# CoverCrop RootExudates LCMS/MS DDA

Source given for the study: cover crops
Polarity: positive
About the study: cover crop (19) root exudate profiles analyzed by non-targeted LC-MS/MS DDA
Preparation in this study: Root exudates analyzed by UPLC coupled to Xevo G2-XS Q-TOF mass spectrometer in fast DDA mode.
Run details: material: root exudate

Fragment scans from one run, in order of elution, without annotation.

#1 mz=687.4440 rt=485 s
over 50%: 268.2639, 411.2027
20 to 50%: 269.2654, 451.3257, 463.3270, 611.2914, 687.4372
5 to 20%: 268.2769, 269.2807, 462.2019, 462.3023, 473.2944, 491.2537, 513.7473, 598.3859, 612.1985, 612.3018, 656.3269

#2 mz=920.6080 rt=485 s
over 50%: 920.5948
20 to 50%: 473.2950, 695.4679, 695.9503
5 to 20%: 128.8298, 268.2723, 451.3173, 473.3147, 474.3025, 475.3104, 695.9306, 696.4341, 815.9567
up to 5%: 231.1685, 491.2797, 755.9656, 774.2251, 868.2916

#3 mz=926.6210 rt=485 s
over 50%: 926.6238
20 to 50%: 473.3086
5 to 20%: 268.2719, 427.1853, 452.3276, 473.2912, 474.3048, 475.3051, 476.2953, 476.3118, 489.2696, 529.2706, 756.3906, 785.5447, 825.1553, 839.6966, 909.4577, 917.9319

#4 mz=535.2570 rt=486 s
over 50%: 489.2689
20 to 50%: 133.0902, 193.1218, 245.1779, 313.3262, 313.3392, 354.2092, 420.2706, 429.4221, 443.2419, 489.3004, 491.2587, 499.3263, 517.3837, 518.3021, 518.8351
5 to 20%: 133.0836, 268.2590

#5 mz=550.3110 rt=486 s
over 50%: 550.3087
20 to 50%: 273.1498, 354.1866, 504.2246, 504.2493, 505.2465, 509.1768
5 to 20%: 95.0531, 177.1027, 215.0350, 246.1524, 345.2206, 411.2041, 411.8258, 413.1301, 414.1373, 463.2414, 491.2371

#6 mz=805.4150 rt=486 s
over 50%: 805.4236
5 to 20%: 660.3801, 663.1716, 788.4854
up to 5%: 99.0470, 188.0346, 299.0990, 366.6959, 411.2166, 582.8027, 603.2732, 634.3240, 641.5657, 691.2499, 693.1903, 730.7374, 742.3651, 751.4154

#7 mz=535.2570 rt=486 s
over 50%: 251.1324, 291.2020, 325.1159, 332.8463, 359.0938, 377.2486, 402.3639, 427.1586, 437.3692, 517.1859, 535.2510
20 to 50%: 153.1133, 266.9808, 290.1287, 305.2143, 483.1597, 489.4021, 490.7130

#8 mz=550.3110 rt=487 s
over 50%: 176.0760, 284.9594, 329.1991, 447.1788, 465.1898, 505.8094, 509.1749, 533.3248, 535.0310
20 to 50%: 147.0565, 147.8910, 190.1381, 235.1068, 288.2339, 394.1915, 443.2224, 504.2290, 541.7954

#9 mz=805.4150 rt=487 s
over 50%: 805.4240
5 to 20%: 687.2905, 689.6249
up to 5%: 269.1861, 341.1741, 381.0596, 382.1427, 416.1932, 432.3061, 437.2550, 469.1426, 621.5412, 657.7671, 689.8183, 692.7731, 714.3815, 725.5411, 765.9241

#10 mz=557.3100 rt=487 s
over 50%: 557.3121
20 to 50%: 101.0582, 189.1291, 228.2758, 229.1017, 285.1965, 286.1924, 313.1269, 423.7232, 431.2051, 431.2841, 432.1143, 496.3519, 499.2425, 522.2844, 530.3135, 534.2610, 547.7888

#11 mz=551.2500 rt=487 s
over 50%: 551.2451
20 to 50%: 465.2043, 466.1870, 490.3722
5 to 20%: 89.0566, 175.1730, 186.1471, 207.1075, 218.1645, 224.1323, 277.2007, 382.2318, 411.2004, 440.4176, 452.2914, 475.9912, 511.0705, 512.1705

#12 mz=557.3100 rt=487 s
over 50%: 557.3152
20 to 50%: 297.1676, 347.1602, 493.1947, 521.2583, 540.2770
5 to 20%: 142.0687, 175.1397, 208.0698, 239.1877, 240.1166, 297.1988, 325.1109, 339.1250, 431.1246, 458.3031, 507.2578, 541.2554

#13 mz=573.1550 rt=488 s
over 50%: 149.0322, 199.1015, 207.0625, 229.0460, 313.1250
20 to 50%: 130.0803, 176.1206, 203.1412, 219.1393, 229.0555, 271.9907, 303.2109, 311.0289, 318.1731, 358.2776, 447.7071, 514.2686, 518.6758

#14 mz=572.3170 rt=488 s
over 50%: 145.1120, 161.1413, 291.1727, 298.1835, 308.1165, 323.1540, 326.2230, 331.2007, 371.2285, 392.2577, 405.7211, 449.7532, 453.1307, 466.2895, 494.3579, 537.9608, 551.8770, 567.9666

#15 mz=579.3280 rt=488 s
over 50%: 87.0503, 241.0628, 284.1076, 308.2363, 341.0811, 366.1710, 378.9770, 438.3669, 443.9260, 487.4579, 502.3294, 530.3362, 562.3903, 574.9362
20 to 50%: 165.0927, 174.0936, 361.7043, 527.4911

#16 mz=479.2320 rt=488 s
over 50%: 479.2323
20 to 50%: 152.0320, 153.0680, 411.1985, 417.3036, 439.2156, 462.1759
5 to 20%: 148.1184, 232.8461, 246.2036, 259.1416, 265.0912, 399.2875, 411.1717, 414.1963, 432.2554, 435.1999, 451.2500

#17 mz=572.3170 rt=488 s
over 50%: 133.0888, 149.0217, 194.0504, 201.0985, 232.1444, 261.1597, 302.1847, 322.2055, 339.2062, 476.2353, 493.3083, 570.0915
20 to 50%: 117.0893, 291.1143, 334.1399, 413.1691, 455.2064, 532.2617

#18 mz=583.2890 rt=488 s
over 50%: 140.0754, 181.0458, 256.0887, 270.1506, 270.2206, 343.2339, 347.2372, 368.2337, 421.2572, 425.0045, 428.2200, 521.2431, 539.2464, 552.0085, 554.2601, 555.2515, 575.2875, 575.3712

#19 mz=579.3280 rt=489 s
over 50%: 200.0836, 351.1422, 399.2037, 414.1427, 431.2785, 471.3179, 476.2964, 481.2682
20 to 50%: 93.0821, 149.0864, 174.0956, 215.1365, 242.0834, 273.1733, 314.1417, 362.2355, 431.1476, 539.1348

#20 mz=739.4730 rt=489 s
over 50%: 739.4779
5 to 20%: 151.1096, 168.1116, 193.1059, 265.1136, 267.1214, 293.2072, 329.0858, 438.6634, 549.2799, 590.2224, 604.2655, 670.3843, 700.2462, 707.3741
up to 5%: 162.1223, 380.1689, 633.2405

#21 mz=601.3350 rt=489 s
over 50%: 467.2223, 553.3284, 601.3307
20 to 50%: 136.0941, 143.1103, 231.1384, 242.1004, 247.1082, 261.1149, 268.2162, 275.1106, 427.1831, 438.1812, 461.1416, 464.3110, 491.2610, 519.3035, 578.3027

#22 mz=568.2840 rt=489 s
over 50%: 568.2820
20 to 50%: 133.0905, 135.1223, 179.1441, 183.0353, 184.1453, 187.0805, 297.0994, 318.1390, 345.1081, 347.1758, 347.2005, 365.2592, 406.1958, 411.1750, 454.3085, 501.2830, 522.2271

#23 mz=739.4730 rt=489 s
over 50%: 739.4765
5 to 20%: 140.0768, 686.4966
up to 5%: 179.0623, 227.1070, 306.6686, 319.1766, 400.1877, 429.7859, 501.7565, 515.2296, 587.4286, 623.8533, 627.4621, 636.8530, 663.7803, 721.4058, 722.3548

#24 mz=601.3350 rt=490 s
over 50%: 171.0786, 171.1058, 194.1269, 229.0450, 324.2169, 396.1062, 478.7068, 502.1768, 503.1824, 504.7282, 582.4350
20 to 50%: 343.1267, 365.1978, 473.2278, 477.2592, 509.2604, 525.2773, 561.2523

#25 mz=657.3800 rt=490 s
over 50%: 171.0690, 207.0630, 208.1496, 247.1060, 265.1087, 390.8285, 453.1582, 516.1668, 599.1996, 612.0092, 639.3907
20 to 50%: 109.0696, 340.1949, 355.0825, 421.2350, 524.3139, 621.2846, 636.1475

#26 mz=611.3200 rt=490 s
over 50%: 611.3154
5 to 20%: 138.1305, 228.1275, 295.1201, 301.0734, 389.1999, 416.2204, 423.2787, 424.2408, 425.2345, 431.2918, 438.2288, 540.3037, 551.2448, 561.2443, 565.2061, 581.8325, 593.3142

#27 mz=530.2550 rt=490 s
over 50%: 503.2818
20 to 50%: 165.1358, 211.1308, 247.0698, 265.1050, 277.1614, 370.2462, 411.2074, 411.7157, 459.1893, 487.1770, 503.2576
5 to 20%: 207.0646, 243.1040, 307.1472, 322.2242, 348.2518, 486.3152

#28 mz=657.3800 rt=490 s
over 50%: 657.3711
20 to 50%: 399.1702, 413.1255, 453.1650, 602.0010, 629.3307, 632.6343
5 to 20%: 131.1131, 171.0724, 180.1114, 207.0686, 233.1258, 352.1957, 353.1938, 411.3018, 485.6741, 585.6418, 636.2963

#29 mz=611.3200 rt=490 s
over 50%: 297.1292, 413.2926, 431.2950, 537.2286
20 to 50%: 131.0962, 219.0997, 248.2400, 251.1530, 265.1183, 346.1696, 347.1300, 351.6752, 445.2313, 454.0569, 528.2767, 554.1976, 583.3386, 595.3043

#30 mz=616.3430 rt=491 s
over 50%: 127.0495, 216.1195, 224.1383, 265.1185, 297.1362, 415.0941, 428.1892, 446.2717, 474.7585, 536.4397, 537.6918, 542.2520, 565.3054, 598.3701
20 to 50%: 204.1158, 329.1326, 378.1895, 411.2199

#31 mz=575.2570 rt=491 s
over 50%: 239.1045, 279.1386
20 to 50%: 166.1416, 241.1077, 275.1098, 339.2295, 365.2475, 368.1967, 373.6731, 382.1794, 399.2174, 418.2048, 427.2032, 431.2153, 536.2177, 556.2498, 557.2621, 557.3250

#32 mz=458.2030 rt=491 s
over 50%: 107.0956, 302.2631, 347.1194, 358.2397, 360.2573, 410.7204, 417.2356, 418.1584
20 to 50%: 175.1061, 225.0993, 227.0589, 243.1714, 331.1245, 337.1167, 342.2442, 376.2481, 377.1688, 414.7362

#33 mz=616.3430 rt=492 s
over 50%: 556.1746, 576.1996
20 to 50%: 206.1016, 377.2038, 403.1244, 409.1766, 462.9392, 472.2684, 496.2473, 517.1014, 529.2405, 549.2766, 558.2697, 569.3249, 573.3810, 574.3417, 585.2291, 600.3503

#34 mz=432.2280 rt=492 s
over 50%: 167.0742, 205.1315, 224.1355, 246.1248, 252.1665, 262.1104, 286.1619, 391.1705, 414.2378, 432.2286
20 to 50%: 121.0996, 191.1150, 192.0816, 219.1003, 221.1118, 307.1585, 379.0831, 391.2037

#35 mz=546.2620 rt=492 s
over 50%: 179.1137, 187.1242, 222.1102, 249.1177, 309.0978, 317.1906, 440.2458, 443.2365, 488.2223, 516.2975, 517.2004, 524.8233
20 to 50%: 295.1216, 299.0914, 333.1405, 403.0780, 416.1854, 429.1376

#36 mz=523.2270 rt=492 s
over 50%: 145.0998, 201.1404, 211.0901, 211.0974, 220.1824, 230.1412, 257.0574, 292.1391, 315.0255, 346.1366, 374.1493, 381.1864, 442.2814, 505.2877
20 to 50%: 241.2832, 253.7178, 344.0943, 435.1788

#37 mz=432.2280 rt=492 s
over 50%: 251.1290
20 to 50%: 147.1208, 163.1074, 191.1048, 199.1519, 222.1218, 223.1432, 295.2404, 318.1584, 361.2057, 391.2155
5 to 20%: 199.0890, 263.1400, 275.1747, 288.0544, 351.0269, 373.2742, 415.2543

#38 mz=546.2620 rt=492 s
over 50%: 125.0303, 139.1098, 149.0945, 193.0076, 207.0538, 295.1711, 345.2375, 427.2280, 465.1522, 491.7829, 502.2276, 503.3036
20 to 50%: 217.1176, 264.1764, 295.0816, 321.2019, 393.3111, 441.2011

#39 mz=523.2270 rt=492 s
over 50%: 523.2340
20 to 50%: 152.1204, 195.1015, 211.0929, 217.1281, 229.0590, 253.1389, 267.1755, 281.1822, 301.6942, 336.2336, 381.1175, 394.6504, 407.1690, 434.1987, 467.1717, 479.3156, 507.2628

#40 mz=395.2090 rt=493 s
over 50%: 171.0553, 263.1826, 335.1786, 336.1757
20 to 50%: 95.0854, 96.0859, 100.1162, 100.1220, 111.0795, 149.0332, 153.0368, 227.0410, 236.1916, 258.1584, 282.1217, 308.1723, 309.1829, 355.1326

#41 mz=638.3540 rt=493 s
over 50%: 382.2215, 454.1302, 459.3622, 469.1990, 560.3670
20 to 50%: 189.0588, 258.1160, 341.1756, 357.1441, 370.2686, 382.2645, 420.2318, 513.1794, 529.2641, 540.3067, 598.2957, 611.8033, 621.3299

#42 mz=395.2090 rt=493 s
over 50%: 129.0711, 154.1033, 231.2041, 307.1718, 321.2476, 336.1987, 377.2619
20 to 50%: 102.0640, 109.0999, 124.9527, 179.0910, 211.0716, 233.1636, 242.0103, 295.2014, 355.1449, 377.2328, 391.6520

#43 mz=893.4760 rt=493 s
over 50%: 893.4777
up to 5%: 221.1453, 305.1541, 399.1723, 478.0450, 505.2744, 515.2275, 533.3324, 604.6497, 628.4261, 686.3787, 688.2651, 696.3028, 753.3942, 792.2283, 857.9440, 861.3163, 876.0422

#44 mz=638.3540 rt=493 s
over 50%: 404.1633, 467.2329, 478.9883, 519.7580, 524.2840, 576.0302, 618.9852, 629.2979
20 to 50%: 191.1480, 205.1009, 251.1205, 301.1580, 322.8240, 369.1419, 387.2779, 487.2713, 522.3531, 580.2188

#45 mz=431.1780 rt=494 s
over 50%: 110.1121, 143.0948, 149.0647, 154.1085, 190.1345, 191.1108, 205.1187, 218.0562, 245.1270, 257.2006, 265.1090, 281.1529, 313.1527, 318.2882, 349.1583, 384.2211, 391.2304, 403.2432

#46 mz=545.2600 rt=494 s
over 50%: 545.2659
20 to 50%: 318.7753, 341.1938
5 to 20%: 99.0505, 112.1229, 230.0833, 283.1247, 309.1171, 331.1826, 395.2455, 405.2420, 414.1364, 451.3004, 482.2274, 499.2342, 501.0436, 516.2757, 517.2218

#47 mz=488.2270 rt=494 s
over 50%: 100.1148, 288.1121, 488.2213
20 to 50%: 123.0463, 137.0985, 143.0343, 197.1002, 208.0594, 225.0088, 231.1563, 248.1646, 266.1081, 283.2164, 287.1660, 343.1279, 373.1984, 389.1331, 441.2702

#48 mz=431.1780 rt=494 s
over 50%: 135.1177, 205.1235, 205.1341, 219.1108, 251.1278, 349.1851, 371.1833, 385.2210
20 to 50%: 208.1485, 211.0736, 224.9586, 242.1428, 265.1551, 313.1409, 327.1548, 333.2401, 334.1900, 376.2449

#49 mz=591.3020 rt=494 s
over 50%: 105.0383, 274.1597, 358.1735, 382.2246, 471.8981, 473.1357, 573.3002, 574.3741
20 to 50%: 143.1070, 166.0961, 343.1259, 350.1743, 358.2076, 391.1975, 425.0906, 475.2875, 526.4182, 562.3120

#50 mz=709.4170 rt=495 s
over 50%: 92.0629, 295.1879, 395.1321, 461.2786, 480.7887, 488.9684, 519.7995, 527.3333, 534.9343, 537.3610, 568.8769, 582.1721, 635.3488, 637.7571, 651.2712, 660.0297, 692.4168, 701.3659

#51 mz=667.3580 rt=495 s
over 50%: 133.0893, 142.0526, 229.0537, 327.1855, 338.1487, 414.2274, 429.2833, 439.2133, 471.3580, 479.2814, 514.2767, 542.6508, 622.1158, 628.8619
20 to 50%: 131.0913, 419.2462, 445.1640, 649.4509

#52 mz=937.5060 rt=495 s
over 50%: 937.4981
5 to 20%: 178.1380, 586.2914
up to 5%: 273.1880, 296.1426, 457.3230, 478.4875, 483.0470, 614.1073, 629.8281, 641.8049, 677.7418, 725.8422, 764.1491, 785.2595, 829.4102, 891.3706, 932.4502

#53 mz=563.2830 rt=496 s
over 50%: 201.1755, 203.1552, 207.0726, 229.0598, 321.1466, 351.2281, 407.1475, 437.1960, 481.1760, 503.2447, 536.2791, 553.3363
20 to 50%: 79.0588, 311.1436, 396.3174, 408.1734, 508.1487, 527.3149

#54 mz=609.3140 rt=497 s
over 50%: 609.3207
5 to 20%: 89.0607, 143.0788, 193.0862, 271.1283, 285.1468, 289.1395, 347.1346, 360.1675, 361.1672, 376.1162, 401.2174, 469.3560, 504.1018, 537.2054, 553.2935, 563.3478, 588.3018

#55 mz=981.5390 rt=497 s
over 50%: 981.5330
5 to 20%: 133.1001, 525.3184, 569.7850, 683.8704, 912.6003
up to 5%: 131.0747, 305.1210, 413.1220, 707.3729, 732.1837, 784.0303, 801.2863, 847.4257, 928.4524, 940.3073, 964.3882, 973.4044

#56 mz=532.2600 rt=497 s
over 50%: 145.0468, 187.1166, 195.1344, 470.1324, 532.2621
20 to 50%: 138.0364, 143.0401, 189.0547, 225.0118, 251.1323, 251.1467, 275.1350, 307.1987, 325.1392, 375.1098, 389.2669, 407.1755, 474.3074

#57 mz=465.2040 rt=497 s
over 50%: 465.2018
20 to 50%: 122.0624, 163.0804, 185.1035, 195.0456, 202.0928, 214.1307, 231.1957, 289.1829, 291.1317, 355.1925, 388.2514, 406.2067, 412.2112, 424.2957, 425.2716, 447.2419, 448.3506

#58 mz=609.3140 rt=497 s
over 50%: 609.3213
5 to 20%: 99.0837, 240.0517, 357.1286, 433.7913, 591.2976
up to 5%: 121.1054, 127.0742, 244.1118, 265.0935, 280.1962, 355.1525, 388.2104, 447.1522, 565.3927, 574.3183, 593.3253, 600.2142

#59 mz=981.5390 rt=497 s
over 50%: 981.5434
5 to 20%: 493.0854, 526.2878, 707.3848, 757.9326, 774.3505, 782.1503, 841.6573, 864.0271
up to 5%: 207.0718, 344.1221, 623.2949, 688.3922, 900.9337, 904.3268, 941.1698, 942.4213, 965.0187

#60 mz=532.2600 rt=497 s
over 50%: 145.0498, 195.1209, 280.1402, 375.1048, 492.1913, 492.2639
20 to 50%: 122.0649, 143.0342, 177.0524, 190.0723, 225.1770, 226.0192, 263.1215, 277.1290, 411.2290, 451.1154, 490.2865, 502.2959
